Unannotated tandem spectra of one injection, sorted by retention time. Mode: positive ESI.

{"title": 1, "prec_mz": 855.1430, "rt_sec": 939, "peak_list": [[855.144, 100], [832.881, 6], [828.126, 8], [815.577, 4], [815.134, 5], [794.557, 5], [738.814, 7], [734.928, 4], [726.008, 5], [685.429, 4], [605.039, 7], [601.224, 8], [573.479, 4], [431.224, 4], [360.879, 5], [312.778, 15], [275.205, 5], [191.152, 4]]}

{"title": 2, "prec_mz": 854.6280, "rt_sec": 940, "peak_list": [[854.634, 100], [827.880, 7], [825.566, 4], [812.536, 6], [796.184, 5], [772.798, 5], [758.735, 5], [685.942, 5], [643.928, 4], [428.359, 4], [417.287, 5], [353.325, 4], [335.154, 7], [302.207, 6], [198.120, 6], [99.118, 5]]}

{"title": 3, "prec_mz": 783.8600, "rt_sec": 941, "peak_list": [[783.871, 100], [768.853, 8], [729.556, 10], [693.573, 10], [687.749, 10], [668.454, 8], [668.134, 11], [545.397, 14], [473.989, 11], [429.269, 8], [380.236, 10], [299.158, 8], [294.982, 8], [273.184, 7], [199.143, 10]]}

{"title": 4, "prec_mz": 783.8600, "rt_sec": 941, "peak_list": [[783.862, 100], [756.170, 9], [724.880, 6], [667.450, 10], [666.984, 9], [644.909, 10], [497.366, 6], [489.032, 7], [464.293, 10], [359.232, 9], [358.988, 9], [210.950, 6]]}

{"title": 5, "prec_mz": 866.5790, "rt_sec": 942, "peak_list": [[828.546, 49], [825.801, 47], [822.704, 49], [806.410, 49], [778.599, 44], [738.514, 47], [668.140, 54], [622.911, 49], [558.886, 100]]}

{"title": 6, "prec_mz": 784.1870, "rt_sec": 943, "peak_list": [[784.189, 100], [779.351, 7], [743.484, 28], [698.248, 7], [690.922, 9], [667.459, 15], [526.341, 7], [499.122, 8], [473.337, 7], [448.930, 8], [402.081, 6]]}

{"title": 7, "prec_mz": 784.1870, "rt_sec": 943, "peak_list": [[784.184, 100], [769.314, 19], [769.000, 12], [768.483, 29], [744.944, 11], [743.555, 11], [659.911, 12], [648.979, 24], [614.081, 19], [597.061, 13], [561.019, 11], [554.082, 12], [545.359, 15], [410.418, 19], [323.330, 11], [314.996, 11], [260.168, 14], [83.085, 10]]}

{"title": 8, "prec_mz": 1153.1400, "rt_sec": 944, "peak_list": [[1116.998, 6], [1106.859, 6], [1069.844, 6], [925.487, 8], [869.819, 6], [589.547, 13], [588.564, 44], [588.546, 96], [587.567, 68], [587.546, 100], [413.111, 7], [231.153, 13]]}

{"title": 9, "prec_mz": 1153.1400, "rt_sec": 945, "peak_list": [[831.724, 4], [801.625, 13], [589.560, 4], [589.538, 4], [588.603, 4], [588.551, 100], [587.586, 6], [587.553, 70], [581.994, 5], [390.067, 4]]}

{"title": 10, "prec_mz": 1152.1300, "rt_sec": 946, "peak_list": [[1152.131, 2], [1106.993, 2], [1099.309, 2], [1068.561, 2], [1016.807, 2], [873.677, 2], [853.701, 2], [598.301, 2], [589.575, 2], [589.555, 2], [588.585, 4], [588.550, 21], [587.566, 37], [587.545, 100], [494.512, 2], [311.952, 2]]}

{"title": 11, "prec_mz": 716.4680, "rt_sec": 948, "peak_list": [[677.227, 43], [608.921, 52], [544.367, 43], [504.240, 39], [494.940, 46], [490.107, 52], [385.170, 41], [197.121, 100]]}

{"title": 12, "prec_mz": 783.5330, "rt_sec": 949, "peak_list": [[783.529, 100], [778.866, 8], [769.993, 6], [769.849, 6], [743.528, 16], [743.505, 6], [738.304, 6], [704.441, 7], [671.060, 6], [602.088, 7], [496.841, 9], [430.289, 8], [294.182, 6], [211.079, 14]]}

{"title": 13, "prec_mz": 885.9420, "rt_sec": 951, "peak_list": [[885.941, 100], [782.179, 5], [674.612, 6], [659.000, 18], [625.283, 6], [618.439, 8], [585.122, 6], [524.202, 9], [298.933, 5], [280.980, 10], [228.930, 8]]}

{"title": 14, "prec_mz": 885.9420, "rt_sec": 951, "peak_list": [[885.940, 100], [872.182, 5], [850.832, 5], [839.558, 4], [813.652, 4], [757.864, 6], [741.618, 5], [622.348, 4], [562.125, 8], [523.166, 7], [464.318, 6], [222.127, 5]]}

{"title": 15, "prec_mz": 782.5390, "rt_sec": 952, "peak_list": [[769.028, 56], [741.498, 51], [739.440, 56], [700.991, 73], [668.940, 100], [656.903, 53], [645.668, 60], [641.436, 56], [631.050, 67], [617.833, 49], [611.408, 84], [583.947, 71], [499.147, 82], [410.262, 64], [386.248, 53], [327.074, 56], [299.092, 60], [186.127, 100]]}

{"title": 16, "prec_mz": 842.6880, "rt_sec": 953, "peak_list": [[842.700, 100], [831.528, 18], [807.664, 10], [798.565, 13], [724.486, 25], [702.621, 11], [687.477, 19], [639.967, 11], [622.259, 10], [615.387, 12], [448.986, 11], [404.872, 11], [310.708, 11], [259.132, 13], [224.129, 18], [144.994, 12]]}

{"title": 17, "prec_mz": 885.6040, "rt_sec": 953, "peak_list": [[885.601, 100], [877.524, 6], [863.611, 15], [846.308, 13], [800.242, 6], [760.200, 6], [725.863, 6], [648.342, 6], [582.879, 6], [509.659, 6], [395.970, 7], [324.220, 11], [287.123, 6], [173.149, 7], [116.080, 8]]}

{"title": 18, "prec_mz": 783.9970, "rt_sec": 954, "peak_list": [[784.008, 100], [743.026, 36], [706.977, 36], [702.918, 77], [649.113, 34], [648.832, 64], [592.116, 53], [563.425, 38], [440.242, 38], [278.691, 64]]}

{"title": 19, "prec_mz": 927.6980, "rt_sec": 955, "peak_list": [[760.462, 63], [756.581, 47], [692.504, 100], [691.075, 68], [663.557, 50], [648.556, 53], [631.926, 74], [615.887, 55], [536.030, 63], [478.288, 53], [319.152, 61], [283.305, 53]]}

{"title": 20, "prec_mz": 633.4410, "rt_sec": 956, "peak_list": [[615.733, 69], [477.015, 85], [461.206, 81], [456.873, 92], [417.108, 100], [323.172, 77], [318.187, 77]]}

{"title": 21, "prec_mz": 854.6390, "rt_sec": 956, "peak_list": [[854.633, 100], [836.718, 15], [795.565, 8], [771.007, 12], [765.492, 5], [764.511, 6], [721.064, 14], [685.201, 8], [597.391, 6], [488.856, 9], [426.185, 11], [398.089, 10]]}

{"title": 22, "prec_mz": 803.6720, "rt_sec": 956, "peak_list": [[783.994, 34], [757.904, 33], [739.938, 66], [722.952, 31], [714.999, 52], [713.479, 100], [584.360, 34], [574.980, 33], [531.906, 33], [448.941, 33], [394.935, 39], [333.098, 36], [309.063, 30], [294.956, 30], [217.054, 31], [215.139, 46], [175.124, 30], [147.057, 48]]}

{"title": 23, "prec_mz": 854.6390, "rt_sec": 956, "peak_list": [[854.640, 100], [841.233, 4], [814.947, 4], [774.804, 5], [773.941, 5], [736.326, 4], [700.414, 4], [685.018, 3], [496.925, 3], [434.179, 4], [369.236, 12], [288.005, 4]]}

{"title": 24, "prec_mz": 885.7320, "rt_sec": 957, "peak_list": [[869.626, 43], [850.527, 50], [783.198, 43], [717.266, 57], [631.144, 48], [630.966, 98], [630.432, 100], [475.076, 67], [347.070, 50], [269.015, 45], [189.055, 57]]}

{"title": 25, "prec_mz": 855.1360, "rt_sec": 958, "peak_list": [[837.563, 64], [831.254, 77], [667.993, 46], [581.640, 100], [577.119, 54], [571.384, 46], [453.861, 56], [352.745, 72], [317.054, 51], [282.978, 46], [270.213, 85], [226.960, 51], [199.169, 59], [123.935, 51]]}

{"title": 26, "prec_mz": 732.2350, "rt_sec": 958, "peak_list": [[732.242, 100], [707.674, 23], [707.619, 58], [692.967, 21], [685.301, 29], [674.813, 88], [653.973, 23], [609.296, 32], [561.935, 30], [537.209, 23], [525.851, 24], [505.152, 23], [453.287, 42], [302.710, 99], [214.917, 36], [106.965, 36], [99.082, 21], [64.977, 21]]}

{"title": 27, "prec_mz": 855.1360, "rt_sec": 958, "peak_list": [[855.144, 100], [839.923, 6], [828.250, 10], [770.946, 5], [719.177, 6], [705.809, 7], [655.549, 5], [644.942, 14], [635.125, 5], [629.301, 10], [627.435, 5], [577.165, 6], [194.156, 5], [97.106, 7]]}

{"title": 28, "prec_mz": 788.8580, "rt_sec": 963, "peak_list": [[788.860, 100], [716.548, 15], [706.975, 14], [700.920, 12], [614.900, 12], [587.774, 23], [583.894, 14], [563.356, 19], [549.933, 20], [527.400, 17], [511.401, 15], [496.314, 15], [451.293, 11], [239.154, 13], [214.987, 11], [205.032, 15], [109.066, 12], [100.111, 15]]}

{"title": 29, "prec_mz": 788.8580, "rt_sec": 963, "peak_list": [[788.863, 100], [761.259, 6], [760.697, 6], [722.743, 6], [679.455, 6], [623.995, 10], [618.088, 5], [608.481, 11], [543.874, 6], [493.434, 9], [485.464, 8], [320.212, 6], [291.224, 16], [162.976, 7], [156.099, 6]]}

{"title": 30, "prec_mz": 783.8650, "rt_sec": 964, "peak_list": [[720.480, 49], [702.978, 59], [695.945, 54], [639.597, 57], [560.950, 49], [552.474, 54], [399.818, 59], [397.257, 84], [335.223, 100], [301.213, 54], [277.928, 49], [215.107, 65]]}

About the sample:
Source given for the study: cover crops
Preparation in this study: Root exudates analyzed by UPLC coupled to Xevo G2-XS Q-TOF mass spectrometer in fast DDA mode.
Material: root exudate
Title: CoverCrop RootExudates LCMS/MS DDA
Keywords: cover crops
